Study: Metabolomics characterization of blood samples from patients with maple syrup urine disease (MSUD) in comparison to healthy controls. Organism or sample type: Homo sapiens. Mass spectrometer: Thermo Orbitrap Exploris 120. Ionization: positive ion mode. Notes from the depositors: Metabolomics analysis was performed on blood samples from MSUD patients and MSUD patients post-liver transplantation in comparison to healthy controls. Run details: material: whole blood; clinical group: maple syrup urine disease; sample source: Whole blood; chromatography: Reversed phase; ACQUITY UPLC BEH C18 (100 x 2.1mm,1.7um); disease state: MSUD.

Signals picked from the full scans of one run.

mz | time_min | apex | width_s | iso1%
114.8933 | 0.48 | 2.7e7 | 2 | -
422.7384 | 0.48 | 2.6e6 | 2 | -
424.7359 | 0.48 | 2.2e6 | 2 | -
498.6686 | 0.48 | 2.1e6 | 2 | -
112.8959 | 0.48 | 5.6e7 | 3 | -
189.1597 | 0.48 | 1.3e7 | 2 | 9
254.8157 | 0.48 | 8.1e6 | 2 | -
256.8130 | 0.48 | 7.0e6 | 2 | -
270.7896 | 0.48 | 6.5e6 | 2 | -
272.7870 | 0.48 | 5.8e6 | 2 | -
116.8910 | 0.48 | 2.8e6 | 3 | -
96.9220 | 0.48 | 2.7e6 | 4 | -
414.7069 | 0.48 | 2.2e6 | 2 | -
194.0326 | 0.48 | 1.9e6 | 3 | -
227.1156 | 0.48 | 1.8e6 | 1 | -
222.0292 | 0.48 | 2.6e6 | 2 | -
245.2336 | 0.48 | 2.3e6 | 2 | 13
346.7194 | 0.48 | 2.0e6 | 2 | -
258.8105 | 0.48 | 1.9e6 | 2 | -
114.8932 | 0.49 | 2.7e7 | 2 | -
296.0659 | 0.49 | 2.5e6 | 1 | 7
222.9881 | 0.50 | 4.7e6 | 2 | 6
156.0421 | 0.50 | 1.3e7 | 1 | -
201.9337 | 0.50 | 3.0e6 | 3 | -
260.7608 | 0.50 | 2.0e6 | 3 | -
207.0142 | 0.50 | 1.8e6 | 2 | -
104.1072 | 0.51 | 1.4e8 | 2 | 5
219.0265 | 0.51 | 5.9e7 | 2 | 7
118.0864 | 0.51 | 1.8e7 | 1 | -
185.0323 | 0.51 | 8.6e6 | 2 | 5
90.0551 | 0.51 | 8.5e6 | 2 | 2
156.0768 | 0.51 | 3.1e6 | 2 | 5
262.7581 | 0.51 | 2.9e6 | 3 | -
336.6906 | 0.51 | 2.4e6 | 2 | -
320.7167 | 0.51 | 2.4e6 | 2 | -
186.8282 | 0.51 | 2.2e6 | 3 | -
338.6879 | 0.51 | 1.7e6 | 2 | -
203.0526 | 0.51 | 1.7e7 | 2 | 6
148.0605 | 0.51 | 1.3e7 | 1 | -
223.9722 | 0.51 | 2.7e6 | 2 | -
174.8959 | 0.51 | 2.2e6 | 2 | -
186.0163 | 0.51 | 2.0e6 | 2 | -
214.0589 | 0.52 | 2.8e6 | 2 | 8
221.1859 | 0.52 | 9.7e6 | 2 | 10
134.0449 | 0.52 | 3.2e6 | 2 | 4
147.0765 | 0.53 | 1.3e7 | 3 | 5
193.1547 | 0.53 | 6.1e6 | 2 | 9
120.0657 | 0.53 | 5.6e6 | 3 | 4
126.0221 | 0.53 | 3.4e6 | 1 | 2
148.0605 | 0.53 | 2.2e7 | 2 | 0
130.0500 | 0.53 | 5.1e6 | 2 | 6
176.1029 | 0.53 | 4.5e6 | 2 | 5
279.1915 | 0.53 | 3.2e6 | 2 | 12
159.0765 | 0.53 | 2.1e6 | 2 | -
261.0370 | 0.53 | 2.8e6 | 2 | 6
235.1652 | 0.53 | 2.1e6 | 2 | 12
162.1124 | 0.54 | 8.4e7 | 2 | 8
118.0864 | 0.54 | 5.4e7 | 3 | 0
119.0897 | 0.54 | 3.0e6 | 2 | 7
198.0972 | 0.54 | 2.1e6 | 3 | 7
114.0664 | 0.54 | 1.4e7 | 2 | 5
331.0538 | 0.54 | 8.2e6 | 14 | -
98.9844 | 0.54 | 6.9e6 | 2 | -
160.0969 | 0.54 | 4.5e6 | 2 | 8
231.1452 | 0.54 | 3.1e6 | 2 | 10
129.0660 | 0.55 | 3.3e6 | 1 | 7
249.1557 | 0.56 | 1.5e7 | 2 | 12
114.0665 | 0.56 | 1.1e7 | 2 | -
163.1158 | 0.56 | 3.9e6 | 1 | -
132.0768 | 0.57 | 1.8e8 | 3 | 5
133.0738 | 0.57 | 1.9e6 | 3 | -
146.1176 | 0.57 | 3.7e7 | 2 | 8
263.1463 | 0.57 | 4.2e6 | 2 | 9
204.0866 | 0.57 | 1.9e6 | 5 | 10
116.0708 | 0.58 | 9.4e7 | 2 | 6
424.1675 | 0.58 | 2.4e6 | 4 | 16
235.0925 | 0.58 | 2.9e6 | 4 | -
70.0651 | 0.58 | 2.6e6 | 3 | -
346.0094 | 0.59 | 5.8e6 | 9 | 10
203.1502 | 0.59 | 2.8e6 | 1 | 11
116.0708 | 0.60 | 6.8e7 | 1 | -
130.0864 | 0.60 | 4.3e6 | 2 | 7
275.1714 | 0.60 | 1.2e7 | 2 | 11
355.0115 | 0.61 | 2.9e6 | 4 | 11
144.1019 | 0.61 | 1.0e8 | 3 | 0
145.1052 | 0.61 | 8.1e6 | 4 | 3
293.0978 | 0.62 | 1.8e8 | 12 | 11
230.0958 | 0.62 | 1.9e6 | 3 | -
287.1966 | 0.62 | 1.9e7 | 3 | 15
274.0922 | 0.63 | 2.8e6 | 4 | 12
119.0163 | 0.64 | 2.1e6 | 3 | -
431.0728 | 0.65 | 4.5e6 | 3 | 13
87.0806 | 0.65 | 2.0e6 | 7 | -
322.9928 | 0.66 | 2.3e6 | 15 | -
344.0659 | 0.66 | 5.2e6 | 3 | 10
112.0507 | 0.66 | 2.6e6 | 3 | 4
473.1198 | 0.67 | 1.6e7 | 3 | 15
428.0367 | 0.67 | 2.1e7 | 4 | 11
185.1284 | 0.67 | 1.8e6 | 1 | -
357.2497 | 0.68 | 6.0e6 | 5 | 16
204.0979 | 0.68 | 2.7e6 | 3 | 10
206.1023 | 0.68 | 2.4e6 | 3 | 9
179.1284 | 0.69 | 7.1e6 | 9 | 19
235.0925 | 0.69 | 3.8e6 | 12 | 10
185.1284 | 0.71 | 4.0e6 | 2 | 20
87.0806 | 0.71 | 2.3e6 | 7 | -
187.1077 | 0.71 | 2.3e6 | 3 | 9
98.9844 | 0.71 | 3.2e6 | 5 | -
315.0799 | 0.72 | 1.5e7 | 11 | 11
98.9844 | 0.74 | 3.5e6 | 3 | -
249.1081 | 0.74 | 2.9e6 | 3 | 10
185.1284 | 0.75 | 3.9e6 | 3 | -
192.0325 | 0.75 | 1.8e6 | 5 | -
369.2496 | 0.75 | 4.6e6 | 5 | 18
266.9666 | 0.75 | 1.8e6 | 11 | -
245.1132 | 0.75 | 1.8e6 | 3 | 10
160.1332 | 0.77 | 6.8e7 | 2 | 0
161.1365 | 0.77 | 6.1e6 | 2 | 4
72.0808 | 0.77 | 2.9e7 | 1 | 5
72.0808 | 0.78 | 5.4e7 | 1 | 4
72.0808 | 0.79 | 6.3e7 | 1 | 3
118.0864 | 0.79 | 3.0e8 | 2 | 6
72.0808 | 0.79 | 6.8e7 | 1 | 3
458.0825 | 0.79 | 1.8e6 | 2 | 13
274.1034 | 0.80 | 3.3e6 | 2 | 12
191.0485 | 0.80 | 2.7e6 | 2 | 7
72.0808 | 0.80 | 7.0e7 | 2 | 3
744.0834 | 0.80 | 2.7e6 | 2 | -
695.1338 | 0.80 | 2.2e6 | 1 | -
162.0761 | 0.80 | 1.7e6 | 2 | 6
466.1335 | 0.81 | 1.7e7 | 1 | 15
696.1179 | 0.81 | 1.6e7 | 2 | 18
206.1519 | 0.81 | 9.8e6 | 2 | 24
348.0704 | 0.81 | 1.6e8 | 2 | 11
233.1132 | 0.81 | 3.1e6 | 2 | 11
189.1233 | 0.81 | 3.0e6 | 1 | 10
169.0356 | 0.82 | 4.5e7 | 1 | -
203.1390 | 0.82 | 2.5e7 | 1 | 9
137.0458 | 0.82 | 1.8e7 | 1 | 5
130.0864 | 0.82 | 5.9e6 | 1 | 5
372.5449 | 0.82 | 4.3e6 | 2 | 7
148.0968 | 0.82 | 3.4e6 | 2 | 5
364.0653 | 0.82 | 3.3e6 | 2 | 13
77.4562 | 0.82 | 2.2e6 | 2 | -
349.0543 | 0.82 | 1.8e8 | 4 | 11
697.1019 | 0.82 | 4.3e7 | 2 | 24
517.0828 | 0.82 | 9.8e6 | 3 | 15
242.6419 | 0.82 | 6.0e6 | 5 | -
77.4562 | 0.82 | 2.2e6 | 1 | -
233.0669 | 0.82 | 1.8e6 | 4 | 11
185.0305 | 0.82 | 1.7e6 | 3 | 7
157.0972 | 0.83 | 3.1e6 | 1 | 8
350.0516 | 0.83 | 2.1e6 | 4 | -
169.0356 | 0.83 | 4.4e7 | 2 | 6
338.1017 | 0.83 | 1.8e7 | 3 | 11
192.1594 | 0.84 | 3.1e6 | 1 | 9
204.1230 | 0.85 | 6.9e7 | 3 | 10
123.0554 | 0.86 | 1.1e8 | 1 | 7
133.0319 | 0.86 | 3.6e6 | 1 | 8
485.0930 | 0.87 | 4.3e6 | 2 | 16
123.0554 | 0.87 | 1.2e8 | 2 | 6
656.1386 | 0.87 | 1.9e7 | 2 | 21
259.0938 | 0.87 | 2.7e6 | 2 | 14
104.0531 | 0.87 | 2.5e6 | 2 | -
137.0458 | 0.88 | 3.4e8 | 2 | 6
102.1279 | 0.88 | 4.0e7 | 2 | 6
273.0843 | 0.88 | 1.9e7 | 2 | 11
133.0319 | 0.88 | 5.3e6 | 1 | 5
179.0484 | 0.88 | 4.5e6 | 2 | 6
233.0591 | 0.88 | 1.8e6 | 2 | -
308.0910 | 0.88 | 5.5e8 | 2 | 11
150.0583 | 0.88 | 4.8e7 | 2 | 6
615.1752 | 0.88 | 2.0e7 | 2 | 22
200.0917 | 0.88 | 6.8e6 | 2 | 11
286.0969 | 0.88 | 4.6e6 | 2 | 9
138.0429 | 0.88 | 4.5e6 | 2 | 5
309.0893 | 0.88 | 4.4e6 | 2 | -
239.2249 | 0.88 | 2.0e6 | 1 | -
247.1289 | 0.89 | 8.8e6 | 2 | 11
189.1234 | 0.89 | 2.4e6 | 2 | 9
229.1547 | 0.90 | 2.9e7 | 2 | 11
175.1077 | 0.90 | 3.3e6 | 2 | -
278.5725 | 0.91 | 4.9e6 | 3 | 24
130.0500 | 0.92 | 5.2e6 | 1 | -
241.1547 | 0.93 | 2.0e7 | 6 | 12
274.0921 | 0.93 | 5.3e6 | 3 | 11
290.1347 | 0.93 | 1.7e7 | 3 | 11
130.0500 | 0.93 | 3.4e7 | 2 | 5
259.0925 | 0.93 | 2.5e6 | 2 | 10
137.0460 | 0.94 | 2.9e6 | 3 | -
262.1285 | 0.94 | 4.0e7 | 3 | 13
248.1493 | 0.94 | 2.8e6 | 2 | 12
123.0555 | 0.94 | 2.3e6 | 5 | -
344.0911 | 0.96 | 5.5e6 | 4 | 14
90.5260 | 0.96 | 2.1e6 | 1 | -
193.0680 | 0.97 | 2.2e6 | 3 | 15
424.1021 | 0.98 | 2.4e6 | 5 | 13
315.0799 | 1.00 | 9.8e6 | 7 | 11
90.5260 | 1.01 | 2.5e6 | 3 | -
166.0580 | 1.01 | 2.2e6 | 1 | 6
136.0758 | 1.02 | 6.0e6 | 1 | 8
182.0811 | 1.02 | 1.6e8 | 3 | 9
165.0546 | 1.02 | 3.0e7 | 3 | 10
123.0442 | 1.02 | 1.9e6 | 3 | -
147.0441 | 1.03 | 3.0e6 | 2 | 11
136.0758 | 1.03 | 6.0e6 | 2 | 8
308.5818 | 1.04 | 1.6e7 | 5 | -
183.0845 | 1.04 | 1.4e7 | 2 | 8
919.2358 | 1.04 | 3.0e6 | 4 | 74
613.1595 | 1.05 | 1.5e8 | 4 | 24
320.0912 | 1.05 | 2.1e7 | 3 | 13
68.1292 | 1.05 | 8.1e6 | 4 | -
205.1183 | 1.05 | 6.7e6 | 3 | 9
307.0834 | 1.06 | 9.2e8 | 5 | 26
76.7712 | 1.06 | 2.6e6 | 2 | -
275.5673 | 1.06 | 2.1e6 | 4 | 22
307.5720 | 1.06 | 1.9e6 | 6 | 33
322.0770 | 1.07 | 5.8e6 | 4 | 12
484.1168 | 1.07 | 3.8e6 | 5 | -
202.0777 | 1.07 | 2.9e6 | 63 | -
309.0833 | 1.07 | 2.7e6 | 6 | 12
298.5700 | 1.07 | 1.9e6 | 4 | 26
326.0566 | 1.08 | 2.4e6 | 12 | -
248.1493 | 1.08 | 2.4e6 | 3 | 16
130.0500 | 1.09 | 2.0e6 | 4 | -
183.0845 | 1.09 | 5.3e6 | 3 | -
349.1177 | 1.13 | 1.9e7 | 4 | 12
132.1020 | 1.15 | 7.0e7 | 1 | -
86.0966 | 1.17 | 2.6e7 | 1 | 5
182.0812 | 1.19 | 3.4e6 | 1 | -
132.1019 | 1.20 | 2.0e8 | 1 | 0
132.1019 | 1.21 | 2.2e8 | 4 | 0
86.0966 | 1.21 | 4.8e7 | 2 | 0
86.0966 | 1.23 | 4.6e7 | 1 | -
86.0966 | 1.23 | 3.8e7 | 1 | -
86.0966 | 1.24 | 3.5e7 | 2 | -
132.1019 | 1.25 | 1.6e8 | 2 | -
90.5260 | 1.26 | 2.1e6 | 4 | -
86.0966 | 1.27 | 2.2e7 | 2 | -
90.5260 | 1.28 | 2.0e6 | 2 | -
90.5260 | 1.31 | 2.3e6 | 2 | -
403.2327 | 1.31 | 2.2e6 | 62 | 19
86.0966 | 1.32 | 4.0e7 | 2 | -
308.0858 | 1.33 | 1.9e6 | 7 | -
132.1019 | 1.33 | 3.4e8 | 1 | 0
86.0966 | 1.34 | 6.9e7 | 1 | -
132.1019 | 1.35 | 3.9e8 | 1 | 7
86.0966 | 1.35 | 7.2e7 | 3 | -
132.1019 | 1.37 | 3.9e8 | 3 | 0
87.1000 | 1.37 | 4.1e6 | 7 | 2
133.1052 | 1.37 | 2.6e7 | 6 | 7
86.0966 | 1.39 | 6.0e7 | 3 | -
86.0966 | 1.42 | 4.2e7 | 1 | -
388.1096 | 1.42 | 3.1e6 | 7 | 26
132.1019 | 1.42 | 2.2e8 | 2 | -
86.0966 | 1.43 | 3.6e7 | 2 | -
86.0966 | 1.44 | 3.5e7 | 1 | -
132.1019 | 1.44 | 1.9e8 | 3 | -
86.0966 | 1.45 | 3.0e7 | 1 | -
133.1053 | 1.46 | 1.1e7 | 1 | -
86.0966 | 1.46 | 2.9e7 | 1 | -
86.0966 | 1.48 | 2.5e7 | 2 | -
315.0799 | 1.53 | 1.1e7 | 7 | 11
158.9613 | 1.55 | 2.5e6 | 27 | -
266.9666 | 1.55 | 1.9e6 | 7 | 3
327.5965 | 1.56 | 8.9e7 | 1 | 28
137.0459 | 1.56 | 9.9e6 | 1 | 12
328.5949 | 1.56 | 6.9e6 | 1 | 35
334.0885 | 1.56 | 3.3e6 | 1 | -
388.1097 | 1.56 | 2.9e6 | 2 | 26
336.1041 | 1.56 | 2.6e6 | 1 | -
218.1387 | 1.57 | 6.5e7 | 1 | 11
241.1547 | 1.57 | 5.9e7 | 1 | 12
188.1155 | 1.57 | 5.7e7 | 1 | 18
380.1122 | 1.57 | 4.9e7 | 1 | 14
349.0544 | 1.57 | 3.4e7 | 1 | 11
229.1547 | 1.57 | 1.9e7 | 1 | 12
269.0881 | 1.57 | 1.7e7 | 1 | 10
376.6149 | 1.57 | 1.4e7 | 1 | 37
375.2239 | 1.57 | 1.2e7 | 1 | 15
261.1445 | 1.57 | 1.1e7 | 1 | 12
297.1683 | 1.57 | 9.2e6 | 1 | 25
654.1865 | 1.57 | 8.4e6 | 1 | 21
613.1596 | 1.57 | 6.4e6 | 1 | 21
516.7278 | 1.57 | 6.2e6 | 1 | 44
247.1018 | 1.57 | 6.1e6 | 1 | 16
308.0909 | 1.57 | 6.0e6 | 1 | 13
340.6842 | 1.57 | 5.4e6 | 2 | 28
365.2107 | 1.57 | 5.3e6 | 1 | 40
391.2274 | 1.57 | 4.7e6 | 1 | 57
203.1390 | 1.57 | 4.6e6 | 2 | -
153.0659 | 1.57 | 4.3e6 | 1 | -
245.6290 | 1.57 | 4.2e6 | 1 | 22
260.1969 | 1.57 | 4.1e6 | 1 | -
240.0940 | 1.57 | 3.8e6 | 1 | -
215.1390 | 1.57 | 3.6e6 | 1 | -
466.1127 | 1.57 | 3.4e6 | 1 | -
378.1328 | 1.57 | 3.2e6 | 1 | -
438.5854 | 1.57 | 3.1e6 | 1 | 49
224.1282 | 1.57 | 2.9e6 | 1 | -
392.1303 | 1.57 | 2.9e6 | 1 | 44
697.1021 | 1.57 | 2.7e6 | 1 | -
262.1649 | 1.57 | 2.7e6 | 1 | -
216.6263 | 1.57 | 2.6e6 | 1 | -
249.0539 | 1.57 | 2.6e6 | 1 | -
159.1129 | 1.57 | 2.3e6 | 1 | -
337.0812 | 1.57 | 2.1e6 | 1 | -
294.1548 | 1.57 | 1.9e6 | 1 | -
427.2245 | 1.57 | 1.8e6 | 1 | -
422.1592 | 1.57 | 6.5e6 | 1 | 15
247.1289 | 1.57 | 6.2e6 | 2 | 10
295.1289 | 1.57 | 5.0e6 | 1 | 15
404.1486 | 1.57 | 4.0e6 | 1 | -
217.1547 | 1.57 | 3.5e6 | 1 | -
221.0921 | 1.57 | 2.8e6 | 2 | -
472.2403 | 1.57 | 2.5e6 | 1 | -
235.6704 | 1.57 | 2.2e6 | 1 | -
281.1132 | 1.57 | 2.1e6 | 1 | -
310.1762 | 1.57 | 2.1e6 | 1 | -
120.0810 | 1.57 | 6.5e7 | 1 | 7
709.9352 | 1.57 | 2.4e7 | 1 | -
710.0784 | 1.57 | 1.8e7 | 1 | -
709.7919 | 1.57 | 1.7e7 | 1 | 7
710.2215 | 1.57 | 1.6e7 | 1 | -
828.0900 | 1.57 | 1.6e7 | 1 | 82
827.9230 | 1.57 | 1.2e7 | 1 | 138
621.3190 | 1.57 | 1.2e7 | 1 | -
621.4442 | 1.57 | 1.0e7 | 1 | -
710.3647 | 1.57 | 9.9e6 | 1 | -
621.1936 | 1.57 | 7.9e6 | 1 | 81
621.5696 | 1.57 | 7.9e6 | 1 | -
709.6489 | 1.57 | 5.1e6 | 1 | 50
710.5078 | 1.57 | 4.2e6 | 1 | -
827.7560 | 1.57 | 3.6e6 | 2 | -
621.8200 | 1.57 | 3.0e6 | 1 | -
621.0685 | 1.57 | 2.6e6 | 1 | -
309.1738 | 1.57 | 2.2e6 | 2 | 34
258.6098 | 1.57 | 2.2e6 | 2 | 18
522.2904 | 1.57 | 2.0e6 | 1 | -
166.0862 | 1.58 | 5.1e8 | 2 | 10
279.6861 | 1.58 | 1.5e7 | 1 | 33
216.1231 | 1.58 | 6.4e6 | 2 | 12
209.0921 | 1.58 | 4.3e6 | 1 | 15
717.8156 | 1.58 | 3.8e6 | 1 | 67
215.0485 | 1.58 | 3.8e6 | 1 | -
219.1340 | 1.58 | 3.5e6 | 1 | -
149.0598 | 1.58 | 3.4e6 | 1 | -
461.2631 | 1.58 | 3.2e6 | 2 | -
630.7836 | 1.58 | 2.9e6 | 1 | 62
461.0125 | 1.58 | 2.7e6 | 2 | 66
246.1449 | 1.58 | 2.5e6 | 1 | -
131.0493 | 1.58 | 2.0e6 | 1 | -
445.1389 | 1.58 | 2.3e7 | 2 | 18
189.1233 | 1.58 | 4.3e6 | 2 | -
233.1496 | 1.58 | 3.9e6 | 2 | -
674.2996 | 1.58 | 2.7e6 | 1 | 54
298.0969 | 1.58 | 2.6e6 | 1 | -
173.1285 | 1.59 | 8.5e6 | 1 | 8
185.1285 | 1.59 | 7.3e6 | 1 | -
392.1487 | 1.59 | 5.9e6 | 2 | 13
239.1490 | 1.59 | 2.9e6 | 1 | -
253.1183 | 1.59 | 2.1e6 | 1 | -
654.2081 | 1.59 | 2.1e6 | 1 | 37
342.1313 | 1.59 | 1.8e6 | 1 | -
188.0706 | 1.59 | 5.8e7 | 1 | 11
181.0720 | 1.59 | 1.6e7 | 2 | 6
231.1704 | 1.59 | 1.1e7 | 2 | 10
498.9434 | 1.59 | 3.5e6 | 1 | 76
170.0812 | 1.59 | 3.1e6 | 1 | -
397.2262 | 1.59 | 2.9e6 | 1 | 34
364.1867 | 1.59 | 2.6e6 | 2 | 22
420.1436 | 1.59 | 2.0e6 | 2 | -
205.0972 | 1.60 | 7.2e7 | 1 | 12
413.1538 | 1.61 | 2.1e7 | 1 | 39
779.6109 | 1.61 | 1.6e7 | 2 | -
247.1442 | 1.61 | 9.3e6 | 1 | 12
857.2713 | 1.61 | 8.9e6 | 2 | 65
779.3380 | 1.61 | 7.3e6 | 2 | -
952.5225 | 1.61 | 5.9e6 | 1 | -
857.1712 | 1.61 | 5.3e6 | 2 | 142
952.4116 | 1.61 | 5.0e6 | 1 | 108
952.8564 | 1.61 | 4.3e6 | 1 | -
857.8724 | 1.61 | 3.0e6 | 1 | -
660.1340 | 1.61 | 2.8e6 | 2 | -
857.0706 | 1.61 | 2.5e6 | 1 | 34
245.1860 | 1.61 | 2.3e6 | 1 | -
714.7273 | 1.61 | 1.8e7 | 2 | -
779.5200 | 1.61 | 1.6e7 | 2 | -
714.6441 | 1.61 | 1.5e7 | 2 | -
779.7019 | 1.61 | 1.4e7 | 2 | -
714.5606 | 1.61 | 1.3e7 | 2 | 74
857.3712 | 1.61 | 1.2e7 | 1 | -
779.4290 | 1.61 | 1.2e7 | 2 | -
857.4715 | 1.61 | 1.1e7 | 2 | -
659.8256 | 1.61 | 1.1e7 | 2 | -
779.7929 | 1.61 | 1.0e7 | 2 | -
857.5717 | 1.61 | 9.3e6 | 2 | -
659.9027 | 1.61 | 9.2e6 | 2 | -
659.6716 | 1.61 | 8.8e6 | 2 | -
659.7488 | 1.61 | 8.6e6 | 2 | -
